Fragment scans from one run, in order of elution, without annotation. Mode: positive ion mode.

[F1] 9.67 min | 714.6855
Product m/z Rel. Int. %
    59.0637           9
   125.1362           1
   369.3511           3
   441.3673           5
   551.5103           6
   654.1606           1
   714.6827         100

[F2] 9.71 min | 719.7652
Product m/z Rel. Int. %
    59.0632         100
   184.0777           3
   358.9709           5
   369.3462           7
   384.3579           5
   637.5633          12
   659.5884          11
   683.6994          10
   701.6694          10
   701.7248          58
   702.7177          71

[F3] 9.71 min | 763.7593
Product m/z Rel. Int. %
    59.0630          16
   184.0738          13
   255.1592           4
   645.5707           4
   681.5865           6
   681.6371          27
   703.7064           8
   728.7709          11
   746.7424          20
   746.7754          64
   763.7507         100

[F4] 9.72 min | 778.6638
Product m/z Rel. Int. %
   209.0088           3
   221.0497          10
   237.0428           6
   239.0586           3
   461.2934           3
   473.3320           9
   479.3080           3
   481.4228           4
   491.3432          12
   507.3300           3
   507.4290           3
   507.4509           5
   519.4435           2
   521.4633           3
   535.4664           5
   575.5112           3
   725.6179           4
   731.5864           5
   743.6225          73
   743.7542           4
   761.6313          24
   778.6607         100

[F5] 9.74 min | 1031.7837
Product m/z Rel. Int. %
    59.0642           5
   195.0359           4
   411.0436           4
   837.7931           5
   864.5715           3
   872.6752           3
   936.5503          13
   936.5834           6
   946.7118           3
   949.7004           3
   954.5854          14
   966.6023           4
   971.5621           8
   971.6805           3
   971.7092           6
   971.7365           3
   973.6949           2
   973.7203           6
   987.6993           2
   996.6396           6
   996.6755           3
  1031.7853         100

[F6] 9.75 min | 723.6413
Product m/z Rel. Int. %
    59.0619          12
    60.0640           2
   149.1388           2
   608.5843           4
   660.6977           3
   663.4376           1
   663.4667           7
   663.5976           7
   688.7350           3
   706.6675           3
   723.6444         100

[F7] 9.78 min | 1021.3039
Product m/z Rel. Int. %
    59.0633           9
   195.0356           4
   671.4838           5
   695.5196           3
   959.1870           1
   967.9927           1
   985.9664           3
  1021.2936         100

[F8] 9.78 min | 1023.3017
Product m/z Rel. Int. %
    59.0636           4
   919.0043           6
   987.9438           3
  1023.3062         100

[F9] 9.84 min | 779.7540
Product m/z Rel. Int. %
   221.0493           8
   222.0496           5
   237.0418           7
   238.0447           5
   473.3311           8
   474.3253           9
   474.3431           5
   480.3132           6
   491.3353           8
   492.3475           8
   507.4346           6
   508.4434          13
   521.4568           6
   522.4699          11
   534.4577           4
   536.4756          14
   550.4929           6
   732.6050           5
   743.4619           5
   743.6523           8
   744.6211         100
   762.6376          27

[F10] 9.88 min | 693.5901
Product m/z Rel. Int. %
    59.0637          14
    85.1020           1
    85.1176           1
    99.1175           3
   155.1762           2
   338.3383          10
   369.3465           1
   658.6791           6
   661.5508           9
   675.4820           4
   676.6404          13
   676.6728           2
   676.7074          33
   693.5840         100

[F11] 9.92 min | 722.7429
Product m/z Rel. Int. %
    59.0622           7
   123.1172           5
   153.1680           6
   607.5803           8
   645.6797           3
   669.7175          14
   687.7015          12
   687.7410           9
   704.7170          16
   704.7350           4
   705.4871           7
   705.6794           6
   705.7443         100
   722.7411          78

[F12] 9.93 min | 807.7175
Product m/z Rel. Int. %
    59.0630          11
   184.0706           8
   495.4377           8
   519.4503           3
   521.4497           7
   538.4951           2
   547.4637           5
   553.4812           3
   575.5128           3
   613.6197           5
   624.5034           4
   687.6292           7
   747.6548           4
   747.6842           5
   772.6453           7
   772.7985           3
   789.7845           5
   790.5800           2
   790.7228           6
   790.7711           5
   790.8249           3
   807.7124         100

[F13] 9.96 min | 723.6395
Product m/z Rel. Int. %
    59.0631          13
   670.7292           1
   681.5735           1
   688.6957           1
   688.7525           1
   705.7301           1
   706.7108           1
   706.7458           7
   706.7908           1
   723.6370         100

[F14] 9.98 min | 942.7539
Product m/z Rel. Int. %
   201.1606           1
   267.2145           1
   293.2251           1
   311.2318           1
   313.2740           2
   561.4946           1
   597.4843          11
   599.5180           1
   604.5404           1
   605.5478           1
   619.4834           1
   623.5011          12
   649.5191           1
   669.4806           3
   925.7133           1
   925.7340           2
   939.6975           1
   942.7474         100

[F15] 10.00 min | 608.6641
Product m/z Rel. Int. %
   123.1198           1
   125.1309           3
   555.5734           2
   573.6075          17
   590.6652          14
   591.3789          13
   591.5944           6
   591.6174           2
   591.6466          10
   608.6708         100

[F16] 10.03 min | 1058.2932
Product m/z Rel. Int. %
   195.0349           6
   221.0894           2
   281.0466           3
   299.0655           2
   343.0126           2
   355.0696           5
   357.0687           2
   504.1129           2
   506.1238           4
   875.7286           2
   899.7194           7
   900.7047           3
   973.7053           2
   975.7396          18
   976.7312           2
   976.7548           2
   989.6686           1
   999.7643           4
  1022.9744           2
  1040.9573           4
  1041.2601           2
  1058.2926         100

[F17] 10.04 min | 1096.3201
Product m/z Rel. Int. %
    59.0634           5
   195.0323           7
   237.0867           1
   849.6948           2
   899.6889           1
   900.7083           8
   900.7396           2
   901.7094          24
   902.7156           6
  1030.8438           1
  1030.8890           2
  1060.9877           2
  1096.3259         100

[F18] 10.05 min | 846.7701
Product m/z Rel. Int. %
   261.2210           4
   545.4549           5
   546.4536          12
   547.4658          27
   548.4717          54
   549.4777          65
   550.4869          32
   551.4927          29
   571.4735          10
   572.4764          29
   573.4796          67
   574.4874          72
   575.4919         100
   576.5043          18
   577.5059          24
   600.5037          16
   601.5092          25
   602.5228           5
   603.5254           5
   811.6999          10
   829.7125          63
   844.0333           4

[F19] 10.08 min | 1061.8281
Product m/z Rel. Int. %
    59.0629           2
   195.0368           4
   825.8028           2
   867.7924           4
   867.8247           4
   876.7248           4
   899.7077          14
   900.7151           5
   903.7104           2
   925.7360           4
   927.7330           2
   976.6888           2
   976.7425          27
   979.7466           4
   993.7124           2
   999.6605           3
  1001.7087          45
  1001.7573           4
  1002.7595           2
  1017.6854           9
  1044.6659           2
  1061.8262         100

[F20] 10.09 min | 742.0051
Product m/z Rel. Int. %
   576.8376           1
   577.8517          29
   659.9267          12
   706.6827           2
   742.0017         100

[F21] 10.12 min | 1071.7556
Product m/z Rel. Int. %
   116.9684           6
   195.0346          70
   221.0836           2
   297.0951           2
   875.7045           4
   876.7079           6
   876.7292           3
   877.7144          46
   913.7292           4
   925.7170           6
   926.7243           3
   927.4683           3
   978.7256           5
  1071.7504         100

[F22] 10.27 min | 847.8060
Product m/z Rel. Int. %
   547.4700          15
   548.4749          27
   549.4866          33
   550.4903          59
   551.5028           8
   552.5043          14
   573.4865          47
   574.4904          98
   575.5025          48
   576.5054         100
   577.5189           5
   578.5214          11
   601.5167           6
   602.5214          13
   812.7164           4
   830.7280          20
   845.0311           3

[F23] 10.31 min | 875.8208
Product m/z Rel. Int. %
    59.0633           6
   263.2356           4
   264.2405           4
   573.4869           5
   574.4902          22
   575.4960          57
   576.5020          84
   577.5096         100
   578.5143          90
   579.5212          24
   580.5262          19
   599.5006           5
   600.5054          32
   601.5096          72
   602.5139          76
   603.5222          30
   604.5266          24
   840.7413           9
   857.7424           4
   858.7499          76

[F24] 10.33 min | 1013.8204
Product m/z Rel. Int. %
    59.0627           5
   195.0364           2
   374.2177           1
   928.7398          32
   931.7408           2
   931.7750           2
   944.6860           1
   945.6719           1
   945.7003           2
   953.7193          10
   969.7484           3
  1010.5009           1
  1013.8232         100

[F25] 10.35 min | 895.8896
Product m/z Rel. Int. %
   195.0343          25
   561.4855         100
   563.5048          87
   563.5276          23
   575.4880          27
   575.5041          89
   577.5343          14
   578.3610          13
   587.4996          91
   589.5168          59
   593.8229          10
   601.4891          10
   601.5106          71
   603.5471          26
   622.4908          16
   623.5229          13
   830.6644          56
   848.6740          30
   860.6692          11
   860.7273          51
   878.7010          23
   892.8654          12

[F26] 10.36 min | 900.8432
Product m/z Rel. Int. %
   575.5010          12
   576.5052          27
   577.5109          30
   578.5214          14
   579.5242          13
   598.4885           5
   599.5015          26
   600.5053          76
   601.5123         100
   602.5217          70
   603.5267          90
   604.5364          32
   605.5389          30
   625.5175           7
   626.5202          27
   627.5262          35
   628.5358           7
   629.5390           9
   865.7518          13
   882.7645           4
   883.7650          98
   897.8964           5

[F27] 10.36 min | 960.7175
Product m/z Rel. Int. %
   311.2316           8
   577.5121          11
   599.5045          17
   600.5100          51
   601.5107          37
   602.5217          29
   603.5285          53
   604.5405          12
   605.5354          17
   613.5142          12
   615.5349         100
   617.5471          12
   627.5365          20
   639.5261          26
   647.4895          10
   647.5196           7
   649.5135          17
   659.4976          10
   878.7314          96
   925.8020          18
   943.7495          12
   943.7897          37

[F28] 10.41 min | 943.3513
Product m/z Rel. Int. %
    59.0651          14
   195.0608           2
   264.2654          11
   577.5158           5
   591.5016           5
   591.5428           5
   603.5262           7
   603.5605           4
   614.6279           2
   637.5120           3
   637.5329           4
   665.4980           5
   854.6948           4
   854.7231          21
   925.7739           7
   925.7977           3
   925.8721           5
   925.9020           2
   925.9299           3
   926.7847           6
   936.7728           2
   943.3571         100

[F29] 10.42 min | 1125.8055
Product m/z Rel. Int. %
   116.9686           4
   195.0358          55
   295.1444           2
   603.5276           3
   849.7816           3
   853.6925           2
   879.7236           5
   879.7472           2
   903.7375           3
   929.7323           2
   930.7337           8
   930.7770          12
   931.7574          61
  1125.7911         100

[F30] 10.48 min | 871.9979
Product m/z Rel. Int. %
   195.0361          96
   486.4248          75
   587.6009          62
   853.9030         100
   854.6641          50

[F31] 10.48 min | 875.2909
Product m/z Rel. Int. %
   263.2367           3
   575.5012         100
   576.5067           5
   577.5164          73
   578.5223           3
   601.5168          88
   602.5222           4
   603.5326          23
   857.7580          11

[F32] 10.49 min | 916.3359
Product m/z Rel. Int. %
   610.8723          17
   611.8773          95
   612.8838          88
   613.8902          51
   614.8929           7
   913.3926           3
   916.3357         100

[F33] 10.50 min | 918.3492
Product m/z Rel. Int. %
   611.8995           6
   612.8845          35
   613.8893         100
   614.8975          33
   615.5149           4
   615.8943           4
   915.3986           4
   918.3474          69

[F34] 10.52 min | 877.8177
Product m/z Rel. Int. %
   575.5009          11
   576.5063          46
   577.5090          97
   578.5152         100
   579.5228          63
   580.5275          43
   601.5182           6
   602.5194          35
   603.5250          76
   604.5281          75
   605.5397          10
   606.5393          13
   842.7548           3
   860.7643          20

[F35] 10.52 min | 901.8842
Product m/z Rel. Int. %
   263.2377           5
   265.2532           4
   339.2895           5
   340.2932           3
   575.5032           6
   576.5065          10
   577.5187          13
   578.5223          21
   599.5027          12
   600.5062          21
   601.5169          79
   602.5203         100
   603.5335          56
   604.5356          75
   606.5508           4
   627.5341          13
   628.5371          28
   630.5530           5
   866.7667          10
   884.7756          56
   898.9029           6

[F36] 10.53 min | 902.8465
Product m/z Rel. Int. %
   576.5053           4
   577.5154           9
   578.5228          10
   579.5251           9
   600.5063          10
   601.5175          38
   602.5222          90
   603.5264         100
   604.5380          54
   605.5413          56
   628.5380          11
   629.5408          14
   867.7711           6
   885.7819          39
   899.9103           3

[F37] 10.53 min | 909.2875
Product m/z Rel. Int. %
   562.5258           2
   579.5376           2
   601.5055           3
   604.8336          16
   605.8447          15
   606.8454          14
   607.8507          11
   607.8745           3
   608.8545          14
   609.8643          11
   610.8699           7
   611.8792           6
   612.8956           3
   623.4868           3
   623.5154           1
   625.5115           4
   626.5067           2
   649.5029           2
   891.7609           1
   905.7493          29
   906.3900           2
   909.2977         100

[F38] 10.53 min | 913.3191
Product m/z Rel. Int. %
   591.5375           3
   603.5316           1
   607.8572           3
   608.8594          26
   609.8663          31
   610.8708          26
   611.8796          17
   612.8828          10
   613.5110           1
   613.8906           4
   894.8621           1
   895.7737           1
   913.3209         100

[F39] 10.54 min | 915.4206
Product m/z Rel. Int. %
   609.8653          10
   610.8727          96
   611.8797         100
   612.8848          62
   613.8907          24
   614.9002           4

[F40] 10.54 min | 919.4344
Product m/z Rel. Int. %
   612.8843           5
   613.8902          61
   614.8939         100
   615.8970           8

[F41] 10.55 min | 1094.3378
Product m/z Rel. Int. %
   116.9676           3
   195.0352          70
   237.0824           3
   931.7740           2
  1028.8324          15
  1058.8685           3
  1094.3464         100

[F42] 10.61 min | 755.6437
Product m/z Rel. Int. %
    59.0625          39
   369.3506          12
   696.5817          15
   755.6434         100

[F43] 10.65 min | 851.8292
Product m/z Rel. Int. %
   550.4872           4
   551.5015          27
   552.5049          47
   577.5173          53
   578.5204         100

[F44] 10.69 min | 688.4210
Product m/z Rel. Int. %
   221.0761           6
   227.1279          10
   343.0067           4
   369.3538         100
   671.1458          17

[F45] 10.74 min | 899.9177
Product m/z Rel. Int. %
   195.0387           6
   237.0819          19
   599.5002          23
   600.5114           8
   601.5281          23
   602.5254          57
   604.5491          11
   625.5294          15
   626.5311          25
   863.8918           5
   864.7424          14
   882.7557          14
   882.7787           5
   899.9056         100

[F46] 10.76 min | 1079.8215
Product m/z Rel. Int. %
   116.9681           5
   195.0360         100
   369.3498           3
   370.3544           4
  1019.9249           7
  1079.8193          65

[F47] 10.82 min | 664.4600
Product m/z Rel. Int. %
   195.0372           3
   226.9894           4
   279.0907           3
   369.3511          54
   439.1937           7
   440.2015           5
   495.2537           7
   496.2650          18
   505.2362           5
   527.2064           6
   551.3236           3
   552.3278          16
   560.1545           8
   603.9959           4
   604.1242          10
   608.3880           6
   608.4094           7
   629.5493           8
   647.4338          22
   647.5443          32
   664.4536         100

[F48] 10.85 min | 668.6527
Product m/z Rel. Int. %
   161.1331           3
   369.3513          40
   370.3546         100
   371.3586          66

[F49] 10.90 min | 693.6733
Product m/z Rel. Int. %
   161.1327           3
   369.3518          79
   370.3552         100

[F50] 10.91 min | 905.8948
Product m/z Rel. Int. %
   576.5038           5
   577.5168          11
   578.5203          19
   603.5328          40
   604.5361          78
   605.5482          55
   606.5509         100
   607.5657           8
   608.5673          16
   631.5638          10
   632.5672          25
   888.8044           6

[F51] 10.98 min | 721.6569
Product m/z Rel. Int. %
    59.0630          46
   195.0325           8
   305.2547          10
   369.3459          14
   370.3385           7
   370.3628          30
   371.3631          14
   399.3937          28
   400.3885          19
   606.5581           9
   721.6594         100

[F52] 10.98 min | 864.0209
Product m/z Rel. Int. %
   562.5258           4
   563.5350          47
   564.5403         100
   566.5529          11
   577.5060           7
   578.5228          12
   589.5528          19
   590.5560          46
   592.5723           8
   603.5370           4
   604.5308           9
   828.8718           4
   846.8005          15
   846.8796           6

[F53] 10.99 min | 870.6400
Product m/z Rel. Int. %
   579.5336           9
   580.5361          41
   581.5394          78
   582.5430         100
   583.5463          44
   750.5822           3
   793.5734           4
   870.6307           3

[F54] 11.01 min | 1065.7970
Product m/z Rel. Int. %
   195.0324          12
   217.0179          14
   237.0811          26
   821.8093           3
   871.7679         100
  1005.8026           6
  1065.7899          54

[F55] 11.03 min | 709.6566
Product m/z Rel. Int. %
    59.0630          43
   369.3520          18
   383.3836           2
   384.3618           2
   385.3760           5
   589.3036           3
   612.4869           2
   692.4361           2
   709.6580         100

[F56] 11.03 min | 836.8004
Product m/z Rel. Int. %
   535.5113           5
   537.5209          52
   549.4931           9
   563.5368         100
   565.5533          24
   577.5178          10
   591.5674          11
   819.7691          16
   836.8015          71

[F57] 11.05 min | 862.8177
Product m/z Rel. Int. %
   561.5203          16
   563.5388          30
   565.5537         100
   575.5000          18
   589.5509          68
   591.5720           6
   603.5334          10
   617.5824           4
   845.7928          12
   862.8165          85

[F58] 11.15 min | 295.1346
Product m/z Rel. Int. %
   116.9679          57
   134.9791           5
   152.9891           3
   195.0363          91
   237.0828         100
   295.1359           4

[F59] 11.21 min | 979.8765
Product m/z Rel. Int. %
    59.0652           2
   785.5836           2
   881.7421           3
   919.6975           2
   944.7737           4
   962.8533           4
   976.8121           4
   979.8699         100

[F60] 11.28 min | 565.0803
Product m/z Rel. Int. %
   116.9691           3
   195.0355          26
   268.9507           6
   310.9973           5
   329.0071          15
   371.0515         100
   565.0827          14

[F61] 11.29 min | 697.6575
Product m/z Rel. Int. %
    59.0635         100
   195.0355           4
   328.2336           8
   397.3844          16
   398.3827           7
   398.3972          12
   582.5385           6
   582.5546           7
   624.3906           8
   637.3075           8

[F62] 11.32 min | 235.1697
Product m/z Rel. Int. %
    98.9735           5
   108.9228           4
   114.9585           6
   116.9687           6
   131.9669           4
   132.9642          20
   156.0776           4
   156.9978          10
   179.1050           9
   179.1171           7
   193.0195          38
   217.0179          54
   235.1730         100

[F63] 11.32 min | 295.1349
Product m/z Rel. Int. %
   116.9679          52
   134.9782           8
   195.0357          88
   237.0830         100
   295.1346           6

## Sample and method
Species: Mus musculus
Material: Plasma
Health: diabetic
Genotype: db/db diabetic
Method: positive ion mode
Title: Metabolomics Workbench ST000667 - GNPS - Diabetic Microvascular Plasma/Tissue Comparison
